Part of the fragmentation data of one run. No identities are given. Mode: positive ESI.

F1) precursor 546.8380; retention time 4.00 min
89.0616:4 133.0856:6 177.1129:2 233.0777:14 335.1876:3 337.1049:100 338.1080:17 339.1104:3 545.1942:2

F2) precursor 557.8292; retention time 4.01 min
89.0599:38 111.0730:11 124.0812:16 133.0856:100 149.0572:18 166.0902:13 177.1126:33 188.1024:11 221.1404:11 233.0767:14 247.0887:10 259.0855:10 277.1009:26 337.1023:20 347.1447:13 349.1624:17 351.1800:11 555.1898:10

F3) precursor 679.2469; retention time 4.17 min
89.0610:5 133.0847:3 155.1003:2 177.1107:3 337.1044:48 338.1057:11 363.1809:3 365.1355:100 365.1921:5 366.1392:15 367.1464:4 367.2068:4

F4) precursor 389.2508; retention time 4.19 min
125.0984:3 137.0970:3 149.1000:2 163.1126:3 171.0960:2 185.0836:2 189.1144:5 191.1041:2 217.0783:15 221.1088:2 227.1277:8 229.0757:3 245.1338:2 247.0804:5 277.0827:3 305.0797:5 387.2408:3 389.2502:100

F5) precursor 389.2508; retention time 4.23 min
95.0493:4 107.0864:6 123.0828:5 125.0956:6 167.0747:4 173.0947:4 181.0861:5 189.1115:4 215.0231:6 217.0824:13 221.1053:4 267.0575:7 305.0775:4 387.2357:20 389.2513:100

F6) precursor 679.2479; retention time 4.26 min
335.1817:6 337.1042:60 338.1107:14 363.1795:3 363.2009:3 365.0751:2 365.1364:100 366.1382:23 367.1412:4 367.2034:3

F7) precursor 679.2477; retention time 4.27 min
335.1457:2 335.1801:6 337.1047:49 338.1066:10 351.2141:5 365.0743:3 365.1347:100 365.1927:7 366.1388:19 367.1401:3

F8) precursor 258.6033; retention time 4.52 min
77.0392:2 95.0491:3 105.0339:100 106.0378:11 112.9936:2 133.0178:2 160.9916:6 163.0755:40 164.0802:4 179.0020:15 197.0129:29 198.0160:2 211.0301:3 215.0233:42 216.0259:3 233.0340:3

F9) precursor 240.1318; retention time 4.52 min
77.0391:2 95.0495:5 105.0341:100 106.0376:10 163.0756:24 164.0791:4

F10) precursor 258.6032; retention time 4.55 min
95.0487:4 105.0339:100 106.0374:8 160.9921:4 163.0762:42 164.0793:7 179.0022:14 191.0601:2 197.0129:21 198.0139:2 209.0698:3 211.0266:2 215.0234:37 216.0251:4 229.0336:2

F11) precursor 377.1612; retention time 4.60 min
105.0341:20 145.0705:8 160.9921:8 179.0029:20 191.0595:10 197.0127:37 197.0833:22 206.0877:10 209.0692:11 215.0229:55 216.0272:5 233.0325:4 258.1013:100 259.1035:4 277.0742:7 295.0856:45 296.0891:6 313.0957:25

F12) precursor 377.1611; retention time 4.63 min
105.0342:25 145.0689:6 160.9916:6 179.0016:18 191.0615:8 197.0137:39 197.0830:20 206.0898:11 209.0685:12 215.0231:76 216.0272:9 258.1020:100 259.1039:7 277.0781:7 295.0850:53 296.0897:8 313.0971:30 314.1020:5

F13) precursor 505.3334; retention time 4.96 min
125.0939:3 135.1184:2 149.0978:3 163.1127:3 181.1219:4 209.1180:3 227.1272:10 233.0767:6 245.1393:6 261.1107:5 265.1403:4 267.1609:4 283.1566:4 301.1653:3 471.2584:5 503.2193:4 503.2939:10 505.3347:100

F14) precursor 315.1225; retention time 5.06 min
105.0339:32 149.0605:100 150.0636:10

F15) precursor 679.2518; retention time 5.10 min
337.1046:62 338.1099:9 351.1767:3 351.2144:8 353.0993:61 353.2310:4 354.1055:7 363.1735:3 363.2099:4 365.1370:100 366.1386:27 367.1375:5 367.2202:4 369.1927:3 371.1794:3 385.1853:3 677.3522:4 677.3942:5

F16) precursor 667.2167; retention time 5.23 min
227.1432:5 335.1817:10 335.2189:9 337.1058:90 337.2045:2 338.1080:16 353.1006:100 353.2339:3 354.1035:20 355.1060:3 369.1720:3 489.2077:3 549.2302:5 609.2493:11 610.2599:4 622.0325:3 665.3233:3 665.3747:3

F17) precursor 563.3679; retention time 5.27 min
189.1112:3 213.1118:3 227.1278:5 233.0782:2 261.1084:3 323.1832:2 337.1067:2 351.2146:2 353.0979:3 373.1908:3 385.3131:2 397.2212:2 415.2296:2 447.2707:3 505.3194:2 560.3264:2 561.3371:14 563.3749:100

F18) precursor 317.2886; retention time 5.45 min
82.0649:5 93.0689:4 94.0661:6 95.0871:5 105.0343:32 149.0597:91 150.0651:12 248.2371:9 250.2538:47 251.2553:9 260.2390:23 261.2422:4 262.2535:16 263.2582:4 278.2485:31 279.2496:5 280.2641:100 281.2679:24

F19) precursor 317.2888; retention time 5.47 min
60.0464:7 82.0657:4 94.0656:5 95.0863:5 105.0340:13 149.0604:33 150.0636:4 248.2375:13 250.2536:43 251.2561:8 260.2382:24 261.2419:4 262.2533:20 263.2555:5 278.2484:33 279.2511:8 280.2641:100 281.2675:24

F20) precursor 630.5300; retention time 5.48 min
60.0463:3 127.1127:2 197.1894:4 250.2539:12 251.2573:2 262.2544:2 263.2383:3 278.2502:2 279.2309:6 280.2643:100 281.2680:20 282.2740:2 298.2756:25 299.2769:6 316.2851:48 317.2886:10

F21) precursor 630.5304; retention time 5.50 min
60.0470:3 127.1129:3 149.0633:2 197.1896:7 227.1273:5 250.2543:14 263.2380:4 278.2458:3 279.2346:6 280.2646:100 281.2661:18 282.2724:3 298.2739:24 299.2756:5 316.2855:50 317.2890:9 337.1035:2 627.3375:3

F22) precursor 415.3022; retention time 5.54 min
97.1038:4 119.0871:9 125.0981:5 171.1020:4 359.2108:5 367.1740:4 413.2301:4 413.2843:9 415.3024:100

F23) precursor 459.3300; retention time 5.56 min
149.0584:2 233.1112:2 261.1077:2 280.2598:4 457.2532:3 457.3170:11 459.3298:100

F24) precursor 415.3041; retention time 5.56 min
97.1007:4 107.0860:5 151.1119:5 227.1283:6 229.1467:4 371.2107:3 413.2008:4 413.2291:5 413.2874:17 415.3021:100

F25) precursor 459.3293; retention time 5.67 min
133.1020:3 221.1152:2 233.0845:2 245.0687:4 457.2629:5 457.3149:21 459.3308:100

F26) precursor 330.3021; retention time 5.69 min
81.0695:2 94.0661:2 105.0335:20 121.1020:4 131.0901:3 133.1024:3 135.1200:3 149.0604:100 149.0946:3 150.0625:4 262.2517:2 264.2697:11 265.2716:3 274.2564:3 276.2699:5 292.2587:6 294.2792:31 295.2764:3

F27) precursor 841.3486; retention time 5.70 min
221.1320:3 279.1727:5 304.2850:2 339.1995:6 340.2008:2 399.2167:2 481.2184:2 541.2427:2 601.2608:3 661.2819:4 662.2899:3 721.3068:11 722.3050:6 723.3170:2 781.3246:33 782.3268:12 783.3301:4 841.3472:100

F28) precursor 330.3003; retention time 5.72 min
97.1017:2 105.0341:21 109.1038:5 135.1179:2 149.0604:100 150.0638:9 165.1287:2 262.2589:2 264.2690:5 274.2491:3 276.2696:4 292.2670:4 294.2787:13 295.2823:3

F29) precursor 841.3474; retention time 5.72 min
221.1322:1 279.1739:4 280.1813:2 339.1954:5 340.1986:2 399.2071:1 459.2278:2 541.2422:3 601.2655:4 661.2835:5 662.2873:3 721.3015:11 722.3045:4 723.3095:2 781.3226:28 782.3270:12 783.3321:5 841.3463:100

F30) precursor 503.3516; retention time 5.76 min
107.0863:5 111.0816:5 121.0994:4 149.0597:13 157.0928:4 185.0949:4 193.0846:4 233.0779:6 259.1337:14 260.1417:4 261.1114:13 303.1558:4 317.1694:13 321.1674:4 501.2850:18 501.3399:46 503.3542:100

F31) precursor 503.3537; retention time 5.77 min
105.0343:5 149.0583:18 153.0907:4 163.0765:5 167.1077:4 183.1155:5 259.1349:20 261.1100:14 317.1746:10 501.2791:12 501.3405:41 503.3541:100

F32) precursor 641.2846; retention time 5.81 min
189.1120:5 227.1282:61 228.1380:6 245.0693:14 263.0813:30 280.2637:7 294.2798:17 301.0977:12 335.2185:5 337.1040:9 397.1573:8 415.1557:9 453.1796:82 454.1836:19 471.1911:41 472.1934:10 639.3372:18 641.2847:100

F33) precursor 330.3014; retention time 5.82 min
81.0667:3 95.0861:3 105.0341:24 107.0862:3 109.0655:3 109.1011:4 119.0870:4 149.0604:100 149.0971:4 149.1326:3 150.0632:7 247.2063:4 264.2690:14 274.2550:6 276.2650:5 292.2666:10 294.2798:37 295.2793:7

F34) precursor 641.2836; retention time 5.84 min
125.0976:10 149.0620:11 227.1285:65 241.1422:11 263.0805:22 294.2839:16 295.2300:11 330.2991:11 331.1841:11 335.2184:14 337.1048:16 397.1579:11 415.1677:17 453.1799:100 454.1860:18 471.1889:38 639.3304:48 641.2839:96

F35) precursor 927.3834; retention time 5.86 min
305.1878:2 365.2123:3 425.2350:3 426.2319:2 485.2512:2 613.2983:2 687.3014:2 688.3063:1 747.3223:4 748.3307:2 807.3440:6 808.3494:2 809.3380:1 867.3650:24 868.3693:10 869.3698:3 870.3668:1 927.3854:100

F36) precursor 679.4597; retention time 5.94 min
318.3021:4 335.2197:2 337.1058:64 338.1092:13 363.1245:5 363.2176:3 365.1378:100 365.1964:6 365.2285:8 366.1412:23 367.1451:3 367.2105:9 368.2168:3 369.1806:3 385.1711:2 677.3495:2 677.4425:7 679.4599:42

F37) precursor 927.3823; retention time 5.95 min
305.1892:2 318.3055:2 365.2121:3 425.2361:4 611.2713:3 612.2691:2 613.2925:7 614.3013:3 627.2775:2 687.2993:3 747.3199:3 748.3231:2 807.3377:10 808.3527:5 867.3606:22 868.3648:10 869.3689:4 927.3845:100

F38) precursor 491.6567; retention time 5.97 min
105.0344:31 149.0606:55 150.0640:6 179.0031:3 197.0134:6 215.0240:10 267.0550:6 273.0782:3 285.0656:8 334.0969:100 335.1000:14 336.0935:2 345.0667:3 371.0811:12 372.0843:3 389.0921:9 475.1073:29 476.1106:8

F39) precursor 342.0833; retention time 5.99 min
95.0493:5 105.0345:100 106.0390:7 149.0605:71 150.0637:7 150.9850:20 163.0772:7 168.9958:11 176.9990:4 194.9768:5 195.0119:10 212.9858:19 230.9958:7 239.0003:22 257.0128:3 265.0095:6 283.0276:23 284.0287:3

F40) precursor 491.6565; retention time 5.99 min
105.0343:31 149.0607:53 150.0641:5 179.0028:4 197.0133:6 215.0237:10 267.0553:6 273.0787:3 285.0652:8 334.0971:100 335.0997:13 336.0957:2 345.0658:3 371.0810:12 372.0845:2 389.0916:9 475.1076:29 476.1109:8

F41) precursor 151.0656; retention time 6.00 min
77.0395:20 78.0431:2 95.0501:32 96.0534:3 105.0361:100 106.0390:16 149.0607:17

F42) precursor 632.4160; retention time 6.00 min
149.0608:4 282.2804:11 283.2834:3 300.2908:18 301.2946:4 318.3013:100 319.3049:22 320.3076:2

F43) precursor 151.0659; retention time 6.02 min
77.0395:20 78.0429:2 95.0500:33 96.0532:4 105.0362:100 106.0389:16 149.0604:18

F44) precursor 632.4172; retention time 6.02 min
149.0606:5 282.2795:10 300.2904:16 301.2943:3 318.3013:100 319.3053:22 320.3100:2

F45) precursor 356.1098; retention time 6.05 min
95.0495:4 105.0346:47 119.0507:4 121.0293:2 149.0604:100 150.0619:5 160.9921:2 179.0016:4 197.0124:8 209.1583:4 215.0235:11 267.0566:3 285.0642:5 291.2332:2 311.0812:5

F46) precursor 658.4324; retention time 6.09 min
60.0467:4 149.0610:5 225.2227:5 242.2479:2 278.2859:13 279.2896:3 291.2687:3 308.2965:100 309.2995:23 310.3040:3 326.3070:19 327.3098:4 334.0979:3 337.1044:3 338.1083:3 339.1143:4 344.3181:30 345.3213:7

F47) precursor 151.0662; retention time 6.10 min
77.0396:19 95.0501:30 96.0537:3 105.0359:100 106.0387:17 149.0607:18

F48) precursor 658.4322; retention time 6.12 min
60.0464:4 149.0601:4 225.2232:5 242.2487:3 278.2859:15 279.2881:3 291.2685:3 308.2959:100 309.2994:23 326.3062:17 327.3106:4 334.0983:5 337.1055:5 338.1106:4 339.1118:3 340.1143:4 344.3170:28 345.3207:6

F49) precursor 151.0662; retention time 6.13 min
77.0399:25 78.0424:3 95.0501:33 96.0535:5 105.0363:100 106.0395:18 149.0608:20

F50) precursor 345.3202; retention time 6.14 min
105.0339:100 106.0372:10 108.0825:6 109.1018:6 149.0612:34 163.0760:37 215.0258:6 276.2702:6 278.2853:38 279.2877:10 285.0301:9 288.2696:12 290.2841:17 306.2787:28 307.2856:8 308.2519:7 308.2953:92 309.2966:17

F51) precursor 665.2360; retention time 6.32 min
337.1058:67 338.1094:13 351.1216:100 352.1245:20 353.1295:3 371.2111:3

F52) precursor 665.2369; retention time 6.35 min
335.2192:2 337.1060:75 337.2345:2 338.1089:15 351.1211:100 352.1252:20 353.1281:3 371.2113:5

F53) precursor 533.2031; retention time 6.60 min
105.0339:64 106.0399:9 127.1113:8 149.0594:8 163.0776:73 213.1142:14 215.0211:17 227.1283:11 261.1141:11 315.1234:12 357.2313:11 362.1306:77 399.1157:11 503.1384:100 504.1449:24 521.1487:10 530.3026:9 531.3611:71

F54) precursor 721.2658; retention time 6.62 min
163.0768:26 164.0804:2 365.1370:100 366.1405:22 367.1496:3 379.1178:43 380.1233:8 381.1196:2

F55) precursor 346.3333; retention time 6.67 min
105.0347:100 106.0379:46 107.0409:3 163.0769:88 164.0802:76 165.0822:9 215.0235:4 310.3119:5 328.3263:3

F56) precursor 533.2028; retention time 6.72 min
105.0346:88 106.0381:7 149.0614:6 163.0770:100 164.0806:11 197.0138:9 215.0245:18 301.1109:36 362.1292:96 363.1326:11 381.1031:18 399.1135:59 400.1162:14 503.1400:96 504.1431:30 505.1444:7 521.1501:34 522.1539:12

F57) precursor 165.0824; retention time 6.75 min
77.0394:18 95.0503:28 96.0539:2 105.0360:100 106.0399:13

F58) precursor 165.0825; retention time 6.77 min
77.0396:17 95.0502:30 96.0533:2 105.0361:100 106.0389:13

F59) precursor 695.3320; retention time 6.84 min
105.0350:14 163.0781:51 311.0623:14 335.1726:27 337.1682:12 351.1863:8 353.1805:61 354.1819:12 365.1408:30 366.1470:9 369.1987:11 397.0775:7 415.0879:15 456.0927:7 677.3188:37 678.3228:16 693.3496:7 693.4824:100

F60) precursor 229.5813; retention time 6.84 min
77.0400:7 95.0503:8 105.0360:63 106.0372:9 160.9942:15 173.1011:6 179.0056:29 197.0142:88 198.0185:8 215.0250:100 216.0297:8

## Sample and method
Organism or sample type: Homo sapiens
Instrument: maXis
Preparation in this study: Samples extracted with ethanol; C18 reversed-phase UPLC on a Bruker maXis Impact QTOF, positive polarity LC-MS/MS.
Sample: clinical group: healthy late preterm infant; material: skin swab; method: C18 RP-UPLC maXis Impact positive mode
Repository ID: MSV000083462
